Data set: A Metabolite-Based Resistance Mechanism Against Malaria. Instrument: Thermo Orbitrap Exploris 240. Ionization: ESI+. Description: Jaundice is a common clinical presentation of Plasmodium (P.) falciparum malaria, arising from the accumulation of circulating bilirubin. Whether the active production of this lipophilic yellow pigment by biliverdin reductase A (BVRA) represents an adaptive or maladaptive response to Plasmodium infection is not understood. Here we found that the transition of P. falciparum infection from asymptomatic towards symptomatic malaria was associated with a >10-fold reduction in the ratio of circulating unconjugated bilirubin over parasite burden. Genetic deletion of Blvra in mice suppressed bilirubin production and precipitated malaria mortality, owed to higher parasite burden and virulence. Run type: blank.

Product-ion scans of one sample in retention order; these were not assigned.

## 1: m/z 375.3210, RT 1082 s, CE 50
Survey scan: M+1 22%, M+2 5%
ProductMz | I
:--- | :---
81.0620 | 100
96.9717 | 92
123.5816 | 88
305.2673 | 90
322.6038 | 86

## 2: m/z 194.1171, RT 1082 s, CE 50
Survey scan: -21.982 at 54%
ProductMz | I
:--- | :---
58.0651 | 15
118.9056 | 12
135.0440 | 100
194.1168 | 49

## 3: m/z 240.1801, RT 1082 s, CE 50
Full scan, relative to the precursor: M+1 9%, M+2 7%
ProductMz | I
:--- | :---
66.1316 | 81
67.9049 | 77
75.8031 | 82
82.6021 | 83
132.6185 | 89
139.9057 | 98
140.6965 | 100
153.9285 | 99

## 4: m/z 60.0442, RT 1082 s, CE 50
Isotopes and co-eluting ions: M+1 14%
ProductMz | I
:--- | :---
42.0339 | 2
43.0178 | 35
60.0443 | 100

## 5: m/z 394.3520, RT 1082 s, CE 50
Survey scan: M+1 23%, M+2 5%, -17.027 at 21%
ProductMz | I
:--- | :---
51.7887 | 86
77.4339 | 94
93.4917 | 90
110.9563 | 96
162.7456 | 100
167.4666 | 87

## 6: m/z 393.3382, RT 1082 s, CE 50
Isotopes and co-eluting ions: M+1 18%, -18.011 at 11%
ProductMz | I
:--- | :---
52.7106 | 37
64.9790 | 36
248.9269 | 35
322.2529 | 100
344.4410 | 32

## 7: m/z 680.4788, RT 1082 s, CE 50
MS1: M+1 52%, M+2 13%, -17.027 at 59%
ProductMz | I
:--- | :---
101.2501 | 100
117.3077 | 77
136.6040 | 74
250.1439 | 76
252.8707 | 84
305.2254 | 84

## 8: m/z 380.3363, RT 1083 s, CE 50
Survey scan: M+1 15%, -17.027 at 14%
ProductMz | I
:--- | :---
53.2608 | 79
58.0739 | 88
62.2279 | 86
62.9063 | 88
84.5141 | 80
101.6736 | 99
115.6839 | 100
297.8677 | 86

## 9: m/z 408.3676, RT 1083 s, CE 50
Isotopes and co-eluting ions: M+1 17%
ProductMz | I
:--- | :---
92.9801 | 92
105.7499 | 98
131.7378 | 84
199.1849 | 100

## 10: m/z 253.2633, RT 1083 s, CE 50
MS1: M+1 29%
ProductMz | I
:--- | :---
228.4125 | 40
253.2626 | 100

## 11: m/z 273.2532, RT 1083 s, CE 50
ProductMz | I
:--- | :---
145.8382 | 68
165.8064 | 62
167.0723 | 82
180.0804 | 100
198.0961 | 62

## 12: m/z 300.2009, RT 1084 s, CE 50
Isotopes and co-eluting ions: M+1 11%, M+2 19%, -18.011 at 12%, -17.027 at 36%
ProductMz | I
:--- | :---
51.3817 | 88
51.7281 | 83
59.1860 | 76
94.3385 | 85
95.9496 | 85
112.5325 | 78
203.3122 | 83
213.5878 | 81
291.2981 | 100

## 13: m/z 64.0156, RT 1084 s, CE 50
ProductMz | I
:--- | :---
42.1606 | 100
43.7965 | 93
44.9432 | 89
46.1996 | 80
47.1150 | 83
47.5740 | 84
50.2511 | 80
50.2932 | 83
60.0807 | 83
60.9291 | 89

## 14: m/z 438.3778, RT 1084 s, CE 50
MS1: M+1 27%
ProductMz | I
:--- | :---
53.6865 | 83
61.9553 | 96
122.7873 | 100
268.7903 | 83

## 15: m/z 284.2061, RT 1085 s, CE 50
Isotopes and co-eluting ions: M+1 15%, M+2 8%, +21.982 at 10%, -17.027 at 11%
ProductMz | I
:--- | :---
107.4246 | 95
143.5123 | 100

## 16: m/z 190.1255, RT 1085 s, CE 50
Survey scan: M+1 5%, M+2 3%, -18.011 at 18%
ProductMz | I
:--- | :---
54.6846 | 51
190.1264 | 100

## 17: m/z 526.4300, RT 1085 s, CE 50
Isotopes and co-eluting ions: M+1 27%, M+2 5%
ProductMz | I
:--- | :---
57.8087 | 73
76.1529 | 66
89.0599 | 100
103.5767 | 68
113.6396 | 64
118.3065 | 66
238.0735 | 73
239.5590 | 65
355.8198 | 65

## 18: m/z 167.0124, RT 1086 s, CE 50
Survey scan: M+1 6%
ProductMz | I
:--- | :---
59.6157 | 39
84.9595 | 100
94.5277 | 39
106.4107 | 38
108.4136 | 30
111.3760 | 43
143.4448 | 36

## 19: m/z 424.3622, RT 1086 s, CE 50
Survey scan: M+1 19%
ProductMz | I
:--- | :---
59.8850 | 82
66.7014 | 67
89.0601 | 100
96.5786 | 60
100.7838 | 61
110.6678 | 62
119.9768 | 58

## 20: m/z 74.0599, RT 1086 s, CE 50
ProductMz | I
:--- | :---
46.0650 | 100
74.0601 | 5

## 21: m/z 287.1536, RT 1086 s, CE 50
ProductMz | I
:--- | :---
50.9370 | 32
97.0055 | 39
177.0679 | 80
180.0806 | 100
283.7307 | 32

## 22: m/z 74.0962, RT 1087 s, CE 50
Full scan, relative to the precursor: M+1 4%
ProductMz | I
:--- | :---
46.0650 | 11
74.0963 | 100

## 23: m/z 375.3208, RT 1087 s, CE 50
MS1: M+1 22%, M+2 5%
ProductMz | I
:--- | :---
65.4278 | 84
126.9621 | 79
130.6790 | 100
173.2355 | 78
180.6084 | 87

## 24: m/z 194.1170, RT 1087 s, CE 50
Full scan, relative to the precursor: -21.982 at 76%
ProductMz | I
:--- | :---
58.0653 | 16
135.0441 | 100
163.1044 | 14
194.1176 | 60

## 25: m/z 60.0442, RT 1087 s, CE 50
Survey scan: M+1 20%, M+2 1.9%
ProductMz | I
:--- | :---
42.0337 | 2
43.0178 | 34
60.0443 | 100

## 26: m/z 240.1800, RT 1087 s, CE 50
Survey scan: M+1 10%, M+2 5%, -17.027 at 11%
ProductMz | I
:--- | :---
73.8786 | 100
75.5244 | 92
86.9961 | 92

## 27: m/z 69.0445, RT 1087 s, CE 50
ProductMz | I
:--- | :---
59.5286 | 15
65.6369 | 15
69.0447 | 100

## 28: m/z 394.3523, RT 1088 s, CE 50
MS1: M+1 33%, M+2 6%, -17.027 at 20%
ProductMz | I
:--- | :---
59.5484 | 81
61.4862 | 85
76.4225 | 85
228.4318 | 100
263.2146 | 83

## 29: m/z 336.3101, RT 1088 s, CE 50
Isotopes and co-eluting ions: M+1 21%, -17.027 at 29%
ProductMz | I
:--- | :---
102.2705 | 100
123.6992 | 94

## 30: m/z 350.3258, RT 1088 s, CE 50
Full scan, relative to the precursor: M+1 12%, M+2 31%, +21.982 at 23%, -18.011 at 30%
ProductMz | I
:--- | :---
77.2829 | 95
91.3214 | 94
167.7626 | 99
293.7362 | 100

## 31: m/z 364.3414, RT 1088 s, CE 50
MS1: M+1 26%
ProductMz | I
:--- | :---
65.8198 | 89
72.4209 | 100
82.0613 | 90
97.3283 | 88
147.5062 | 89

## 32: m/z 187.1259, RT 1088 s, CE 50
ProductMz | I
:--- | :---
66.0609 | 43
99.9956 | 42
118.9672 | 62
119.9753 | 100
176.1458 | 54

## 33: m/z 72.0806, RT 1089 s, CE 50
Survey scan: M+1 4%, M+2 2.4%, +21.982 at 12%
ProductMz | I
:--- | :---
49.3168 | 12
72.0806 | 100

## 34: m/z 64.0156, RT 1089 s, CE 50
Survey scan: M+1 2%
ProductMz | I
:--- | :---
41.4486 | 100
41.9688 | 91
54.1823 | 74

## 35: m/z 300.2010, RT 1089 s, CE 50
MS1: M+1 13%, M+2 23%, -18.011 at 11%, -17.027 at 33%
ProductMz | I
:--- | :---
77.8720 | 79
78.0710 | 79
89.0594 | 89
91.5250 | 87
113.3988 | 100

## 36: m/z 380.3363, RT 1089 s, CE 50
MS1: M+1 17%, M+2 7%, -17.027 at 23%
ProductMz | I
:--- | :---
54.4147 | 89
62.9477 | 80
79.8001 | 100
196.3863 | 87

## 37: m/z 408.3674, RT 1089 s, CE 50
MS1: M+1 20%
ProductMz | I
:--- | :---
52.9074 | 100
81.7479 | 95
107.4098 | 87
244.0958 | 89
283.6949 | 97

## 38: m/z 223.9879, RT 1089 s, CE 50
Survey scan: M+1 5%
ProductMz | I
:--- | :---
51.2883 | 76
59.1368 | 75
62.9519 | 67
146.4278 | 97
165.9264 | 73
199.2896 | 92
217.7197 | 100

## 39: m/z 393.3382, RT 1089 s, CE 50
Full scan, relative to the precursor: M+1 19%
ProductMz | I
:--- | :---
53.0145 | 34
58.9997 | 33
236.7708 | 32
322.2529 | 100

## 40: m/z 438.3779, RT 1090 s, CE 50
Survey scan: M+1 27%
ProductMz | I
:--- | :---
58.7439 | 90
59.5405 | 86
69.7737 | 100
78.2135 | 79

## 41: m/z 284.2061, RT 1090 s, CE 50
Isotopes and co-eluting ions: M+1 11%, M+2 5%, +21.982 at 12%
ProductMz | I
:--- | :---
53.6869 | 98
55.8886 | 88
58.4630 | 100
100.3650 | 84
124.7427 | 86
128.2652 | 86
142.0461 | 94
207.7699 | 91
258.9743 | 95

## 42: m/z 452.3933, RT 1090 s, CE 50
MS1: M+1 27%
ProductMz | I
:--- | :---
157.0853 | 100
377.9833 | 90
431.9683 | 87
445.2080 | 93

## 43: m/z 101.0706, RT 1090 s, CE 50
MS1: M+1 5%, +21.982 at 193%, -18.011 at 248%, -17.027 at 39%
ProductMz | I
:--- | :---
59.0603 | 100

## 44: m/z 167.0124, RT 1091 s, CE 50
ProductMz | I
:--- | :---
48.8229 | 52
52.1104 | 62
62.4547 | 53
63.1090 | 63
84.9595 | 100
110.3106 | 55
121.7343 | 61
124.7772 | 56
136.2202 | 61
140.7685 | 52

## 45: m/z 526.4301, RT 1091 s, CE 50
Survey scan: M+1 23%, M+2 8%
ProductMz | I
:--- | :---
72.2180 | 73
85.3853 | 87
89.4776 | 83
108.4676 | 88
177.3866 | 100
230.3966 | 88

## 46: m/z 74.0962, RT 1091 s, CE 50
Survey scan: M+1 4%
ProductMz | I
:--- | :---
46.0650 | 10
74.0963 | 100

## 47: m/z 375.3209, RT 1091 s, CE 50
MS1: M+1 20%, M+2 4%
ProductMz | I
:--- | :---
63.2631 | 92
66.9066 | 83
71.1205 | 80
80.7468 | 93
108.4435 | 82
112.2840 | 95
162.3844 | 84
182.4781 | 92
282.1106 | 100

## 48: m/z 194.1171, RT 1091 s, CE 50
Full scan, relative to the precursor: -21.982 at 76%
ProductMz | I
:--- | :---
58.0651 | 33
63.9235 | 17
135.0434 | 100
194.1177 | 48

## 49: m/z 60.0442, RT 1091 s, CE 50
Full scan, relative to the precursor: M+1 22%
ProductMz | I
:--- | :---
43.0178 | 36
60.0443 | 100

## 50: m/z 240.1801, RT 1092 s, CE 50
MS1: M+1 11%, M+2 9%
ProductMz | I
:--- | :---
63.9624 | 98
94.9763 | 85
106.0154 | 100
194.1555 | 100

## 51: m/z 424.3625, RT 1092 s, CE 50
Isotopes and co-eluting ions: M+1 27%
ProductMz | I
:--- | :---
54.4546 | 97
89.0594 | 100
210.6210 | 81
272.4606 | 91

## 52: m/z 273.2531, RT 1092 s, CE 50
ProductMz | I
:--- | :---
59.9165 | 28
121.9391 | 27
180.0805 | 100

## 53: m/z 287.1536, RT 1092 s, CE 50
ProductMz | I
:--- | :---
55.7383 | 29
59.1561 | 29
61.5375 | 34
64.8035 | 29
69.2090 | 37
100.6052 | 32
105.3040 | 35
177.0673 | 100
180.0813 | 88
181.0877 | 33

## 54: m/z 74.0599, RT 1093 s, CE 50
ProductMz | I
:--- | :---
46.0650 | 100
74.0598 | 6

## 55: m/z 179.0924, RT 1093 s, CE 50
ProductMz | I
:--- | :---
49.9577 | 98
52.0834 | 91
67.0377 | 100
98.9230 | 91

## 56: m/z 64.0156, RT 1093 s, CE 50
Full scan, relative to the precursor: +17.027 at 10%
ProductMz | I
:--- | :---
45.7498 | 95
46.0290 | 100

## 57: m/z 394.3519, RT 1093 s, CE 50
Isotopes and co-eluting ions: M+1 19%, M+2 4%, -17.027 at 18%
ProductMz | I
:--- | :---
67.8927 | 72
323.2594 | 100
344.7925 | 87
394.3489 | 99

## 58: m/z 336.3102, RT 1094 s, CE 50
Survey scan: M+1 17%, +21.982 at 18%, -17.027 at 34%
ProductMz | I
:--- | :---
54.1246 | 82
136.5594 | 97
169.0832 | 86
172.4543 | 90
216.5991 | 100
218.7467 | 92

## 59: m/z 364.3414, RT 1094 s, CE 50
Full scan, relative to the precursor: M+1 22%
ProductMz | I
:--- | :---
62.5836 | 85
66.8024 | 100
83.5425 | 85
97.7394 | 87
133.6365 | 83

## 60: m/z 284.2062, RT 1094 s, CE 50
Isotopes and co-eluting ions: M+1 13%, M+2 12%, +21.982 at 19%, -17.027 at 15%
ProductMz | I
:--- | :---
94.6451 | 92
108.6326 | 100

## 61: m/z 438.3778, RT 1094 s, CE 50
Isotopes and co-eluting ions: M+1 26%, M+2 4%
ProductMz | I
:--- | :---
66.1763 | 78
69.4554 | 76
89.0601 | 100
238.2010 | 84
258.7054 | 84
288.0118 | 93

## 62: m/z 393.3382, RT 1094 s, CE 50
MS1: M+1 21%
ProductMz | I
:--- | :---
63.2273 | 26
80.3561 | 23
101.7245 | 25
128.7124 | 28
135.1887 | 24
223.2875 | 23
232.9274 | 27
241.4542 | 24
296.1606 | 27
322.2521 | 100

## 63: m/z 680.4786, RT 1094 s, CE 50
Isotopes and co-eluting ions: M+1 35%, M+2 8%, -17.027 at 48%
ProductMz | I
:--- | :---
99.3974 | 92
339.4291 | 100
586.4453 | 97

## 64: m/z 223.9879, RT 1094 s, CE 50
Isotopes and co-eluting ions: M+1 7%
ProductMz | I
:--- | :---
61.3096 | 91
61.3501 | 86
61.6737 | 87
64.6044 | 98
67.5629 | 93
143.7339 | 100

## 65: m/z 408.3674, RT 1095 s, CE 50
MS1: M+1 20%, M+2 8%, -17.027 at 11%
ProductMz | I
:--- | :---
211.1986 | 86
222.8473 | 86
261.8406 | 100
352.3604 | 92

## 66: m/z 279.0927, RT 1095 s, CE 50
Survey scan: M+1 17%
ProductMz | I
:--- | :---
91.6568 | 86
279.0941 | 100

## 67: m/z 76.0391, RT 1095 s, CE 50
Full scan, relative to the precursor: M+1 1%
ProductMz | I
:--- | :---
45.0837 | 30
76.0393 | 100

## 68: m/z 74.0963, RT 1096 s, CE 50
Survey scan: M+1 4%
ProductMz | I
:--- | :---
46.0650 | 11
74.0964 | 100

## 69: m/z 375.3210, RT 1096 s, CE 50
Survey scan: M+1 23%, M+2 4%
ProductMz | I
:--- | :---
81.2622 | 80
82.7851 | 80
85.9353 | 80
87.1070 | 83
108.3069 | 82
196.4917 | 100
261.8979 | 83

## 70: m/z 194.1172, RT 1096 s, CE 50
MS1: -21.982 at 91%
ProductMz | I
:--- | :---
51.0377 | 19
58.0653 | 38
107.0491 | 30
135.0443 | 100
194.1178 | 51

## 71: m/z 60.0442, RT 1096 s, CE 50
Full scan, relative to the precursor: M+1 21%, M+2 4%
ProductMz | I
:--- | :---
43.0178 | 36
60.0443 | 100

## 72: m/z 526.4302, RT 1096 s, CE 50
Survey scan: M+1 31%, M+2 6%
ProductMz | I
:--- | :---
61.5763 | 87
74.2452 | 89
89.0600 | 85
104.2014 | 88
109.5403 | 78
113.7235 | 95
134.3417 | 100
190.2949 | 83
219.3677 | 92
333.7980 | 85

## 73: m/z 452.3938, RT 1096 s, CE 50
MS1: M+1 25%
ProductMz | I
:--- | :---
58.0085 | 100
252.9451 | 92
330.1110 | 89
337.7431 | 84

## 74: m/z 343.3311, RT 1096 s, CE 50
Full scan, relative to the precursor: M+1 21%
ProductMz | I
:--- | :---
95.3901 | 100
189.8672 | 96
215.0557 | 96

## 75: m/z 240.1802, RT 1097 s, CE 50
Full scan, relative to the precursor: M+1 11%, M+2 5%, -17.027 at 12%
ProductMz | I
:--- | :---
62.0334 | 80
64.2433 | 93
210.3941 | 95
225.4222 | 100

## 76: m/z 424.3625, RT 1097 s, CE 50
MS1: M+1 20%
ProductMz | I
:--- | :---
78.1315 | 98
108.2778 | 100
133.9691 | 87
237.0404 | 91
258.8698 | 100

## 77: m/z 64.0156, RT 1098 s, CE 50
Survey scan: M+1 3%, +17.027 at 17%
ProductMz | I
:--- | :---
44.4089 | 100
46.0015 | 83
47.8650 | 93
48.0324 | 86
49.5925 | 87
54.4721 | 87
56.2785 | 97
57.8714 | 90
60.0093 | 84
61.1730 | 89

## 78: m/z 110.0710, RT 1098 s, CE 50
ProductMz | I
:--- | :---
42.0337 | 75
48.0758 | 78
61.0774 | 72
76.9279 | 65
110.0708 | 100

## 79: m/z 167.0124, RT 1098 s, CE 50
ProductMz | I
:--- | :---
67.3973 | 87
84.9599 | 100
98.1055 | 87

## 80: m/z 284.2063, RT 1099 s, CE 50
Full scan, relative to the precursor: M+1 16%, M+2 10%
ProductMz | I
:--- | :---
74.6615 | 92
88.7822 | 100
102.8481 | 88
135.1040 | 92
151.7684 | 82
175.6688 | 87
236.5002 | 100

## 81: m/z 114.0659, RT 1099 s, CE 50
ProductMz | I
:--- | :---
44.0495 | 100
72.0810 | 20
95.0234 | 13
114.0659 | 84

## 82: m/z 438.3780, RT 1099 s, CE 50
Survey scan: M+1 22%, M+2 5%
ProductMz | I
:--- | :---
53.4774 | 75
82.8573 | 84
89.5768 | 84
96.3047 | 86
101.2760 | 80
153.7069 | 100
211.1732 | 95
231.2119 | 82
303.2148 | 84

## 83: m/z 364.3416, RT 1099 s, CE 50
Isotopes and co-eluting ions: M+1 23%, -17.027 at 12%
ProductMz | I
:--- | :---
57.3378 | 94
111.5714 | 85
120.3924 | 100

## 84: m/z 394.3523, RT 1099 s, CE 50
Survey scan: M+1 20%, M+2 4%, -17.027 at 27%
ProductMz | I
:--- | :---
120.3739 | 90
134.8065 | 83
206.3253 | 99
224.3690 | 98
314.3704 | 100
394.3481 | 96

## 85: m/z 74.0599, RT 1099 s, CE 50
ProductMz | I
:--- | :---
46.0650 | 100
74.0600 | 6

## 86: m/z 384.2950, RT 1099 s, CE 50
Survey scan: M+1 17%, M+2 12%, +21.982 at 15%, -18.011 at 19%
ProductMz | I
:--- | :---
207.0847 | 92
249.1789 | 100
308.8305 | 92
327.7184 | 84

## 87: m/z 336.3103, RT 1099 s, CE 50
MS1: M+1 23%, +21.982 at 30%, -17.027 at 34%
ProductMz | I
:--- | :---
59.0125 | 89
89.0596 | 91
147.8943 | 89
269.0271 | 100
274.1709 | 84

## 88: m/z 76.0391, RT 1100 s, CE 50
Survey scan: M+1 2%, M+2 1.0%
ProductMz | I
:--- | :---
45.2340 | 29
76.0393 | 100

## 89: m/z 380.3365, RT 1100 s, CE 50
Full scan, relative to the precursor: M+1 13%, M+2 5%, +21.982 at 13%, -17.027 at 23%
ProductMz | I
:--- | :---
52.5993 | 83
89.5084 | 81
99.5032 | 97
109.0939 | 80
110.8358 | 100
272.4186 | 96

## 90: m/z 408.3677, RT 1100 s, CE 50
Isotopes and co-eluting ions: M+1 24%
ProductMz | I
:--- | :---
61.7160 | 89
68.5074 | 86
73.7223 | 96
75.8691 | 95
88.1874 | 100
117.6299 | 94
138.7284 | 88
162.3497 | 95
226.7825 | 97
260.7866 | 91

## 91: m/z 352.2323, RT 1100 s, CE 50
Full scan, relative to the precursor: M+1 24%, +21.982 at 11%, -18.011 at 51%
ProductMz | I
:--- | :---
130.3761 | 84
170.5904 | 87
177.2010 | 100

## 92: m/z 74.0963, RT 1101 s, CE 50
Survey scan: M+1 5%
ProductMz | I
:--- | :---
46.0650 | 10
74.0964 | 100

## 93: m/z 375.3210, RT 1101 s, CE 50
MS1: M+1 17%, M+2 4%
ProductMz | I
:--- | :---
52.5467 | 74
74.9922 | 76
75.1959 | 81
88.0211 | 100
95.4357 | 91
98.7961 | 94
115.4601 | 75
172.2450 | 96
289.5503 | 82
347.2206 | 89

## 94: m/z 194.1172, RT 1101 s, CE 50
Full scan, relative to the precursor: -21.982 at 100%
ProductMz | I
:--- | :---
58.0649 | 26
107.0492 | 30
135.0441 | 100
194.1175 | 99

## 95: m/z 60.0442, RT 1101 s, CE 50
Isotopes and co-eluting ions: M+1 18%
ProductMz | I
:--- | :---
42.0337 | 2
43.0178 | 36
60.0443 | 100

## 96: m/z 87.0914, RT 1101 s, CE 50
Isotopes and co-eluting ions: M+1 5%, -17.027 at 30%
ProductMz | I
:--- | :---
55.4201 | 66
87.0917 | 100

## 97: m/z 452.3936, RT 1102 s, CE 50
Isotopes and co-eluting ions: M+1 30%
ProductMz | I
:--- | :---
55.3359 | 72
62.3454 | 75
89.0596 | 100
95.0854 | 76
109.4305 | 80
132.8786 | 93

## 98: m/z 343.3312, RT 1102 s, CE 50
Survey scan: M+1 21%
ProductMz | I
:--- | :---
59.6900 | 86
64.2697 | 84
103.7387 | 83
151.0426 | 100
165.3129 | 77
253.8059 | 87

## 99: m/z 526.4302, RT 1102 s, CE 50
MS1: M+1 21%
ProductMz | I
:--- | :---
89.0597 | 100
310.6627 | 70
378.2743 | 73
481.1801 | 84

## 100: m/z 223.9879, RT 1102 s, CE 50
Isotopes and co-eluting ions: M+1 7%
ProductMz | I
:--- | :---
64.6628 | 84
64.9012 | 100
77.7919 | 79
85.5086 | 74
92.4566 | 97
94.5433 | 95
129.1466 | 81
130.9714 | 88

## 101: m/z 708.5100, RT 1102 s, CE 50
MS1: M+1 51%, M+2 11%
ProductMz | I
:--- | :---
229.9371 | 10
251.0473 | 10
320.3868 | 10
327.0793 | 59
383.1389 | 56
439.2044 | 38
495.2646 | 95
551.3279 | 100
607.3898 | 35
663.4467 | 12

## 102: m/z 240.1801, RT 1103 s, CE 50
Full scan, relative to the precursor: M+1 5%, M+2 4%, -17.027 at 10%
ProductMz | I
:--- | :---
58.1741 | 91
62.1198 | 87
68.8851 | 100
69.6630 | 100

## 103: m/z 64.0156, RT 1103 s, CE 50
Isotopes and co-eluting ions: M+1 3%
ProductMz | I
:--- | :---
50.0691 | 98
50.8947 | 100

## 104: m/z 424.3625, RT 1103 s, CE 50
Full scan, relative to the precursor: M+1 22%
ProductMz | I
:--- | :---
88.8773 | 69
89.0598 | 100
115.0353 | 70
148.1895 | 82
206.2389 | 75
354.9305 | 91

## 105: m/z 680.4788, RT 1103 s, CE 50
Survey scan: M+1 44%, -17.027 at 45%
ProductMz | I
:--- | :---
75.4685 | 92
117.0516 | 92
144.7899 | 100
203.9171 | 91
393.5101 | 94

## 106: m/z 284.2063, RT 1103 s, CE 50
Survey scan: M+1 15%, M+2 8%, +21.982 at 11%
ProductMz | I
:--- | :---
57.9408 | 94
61.5450 | 100
98.5602 | 99
214.1732 | 95

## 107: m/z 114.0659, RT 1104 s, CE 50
ProductMz | I
:--- | :---
44.0494 | 100
68.0494 | 17
72.0809 | 24
114.0658 | 89

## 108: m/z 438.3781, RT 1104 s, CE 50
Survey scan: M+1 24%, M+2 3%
ProductMz | I
:--- | :---
65.0029 | 83
80.3055 | 71
80.8333 | 76
84.9456 | 92
87.0602 | 78
95.1788 | 82
395.5205 | 100

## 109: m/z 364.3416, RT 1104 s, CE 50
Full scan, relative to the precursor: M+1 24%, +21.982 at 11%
ProductMz | I
:--- | :---
53.9171 | 89
94.0388 | 97
178.8807 | 100
258.1734 | 95

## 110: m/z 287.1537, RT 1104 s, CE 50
ProductMz | I
:--- | :---
97.0050 | 77
135.0205 | 46
177.0668 | 100
180.0806 | 92

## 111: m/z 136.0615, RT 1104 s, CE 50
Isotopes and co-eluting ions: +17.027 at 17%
ProductMz | I
:--- | :---
68.4218 | 17
136.0614 | 100

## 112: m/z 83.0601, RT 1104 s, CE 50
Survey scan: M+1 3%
ProductMz | I
:--- | :---
42.0337 | 100
83.0602 | 11

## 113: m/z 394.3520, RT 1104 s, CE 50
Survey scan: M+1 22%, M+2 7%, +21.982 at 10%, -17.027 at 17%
ProductMz | I
:--- | :---
98.9474 | 100
158.9191 | 87
256.9406 | 96
377.0731 | 99

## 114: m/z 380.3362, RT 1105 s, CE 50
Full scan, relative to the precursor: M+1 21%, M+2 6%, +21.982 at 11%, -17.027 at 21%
ProductMz | I
:--- | :---
69.0621 | 86
81.2226 | 75
83.4831 | 92
113.4560 | 100
228.4209 | 87

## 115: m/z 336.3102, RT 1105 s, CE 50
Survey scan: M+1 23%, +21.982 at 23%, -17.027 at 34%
ProductMz | I
:--- | :---
52.1059 | 94
53.8251 | 85
67.1311 | 76
70.2380 | 85
91.8031 | 81
100.8332 | 100
108.5128 | 76
132.7161 | 73

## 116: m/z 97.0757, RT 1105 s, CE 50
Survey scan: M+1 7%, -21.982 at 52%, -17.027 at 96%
ProductMz | I
:--- | :---
97.0760 | 100

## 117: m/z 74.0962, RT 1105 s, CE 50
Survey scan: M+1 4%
ProductMz | I
:--- | :---
46.0651 | 10
74.0964 | 100

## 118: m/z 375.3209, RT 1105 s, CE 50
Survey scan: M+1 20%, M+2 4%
ProductMz | I
:--- | :---
95.9357 | 70
149.9721 | 76
212.0100 | 83
357.6900 | 100
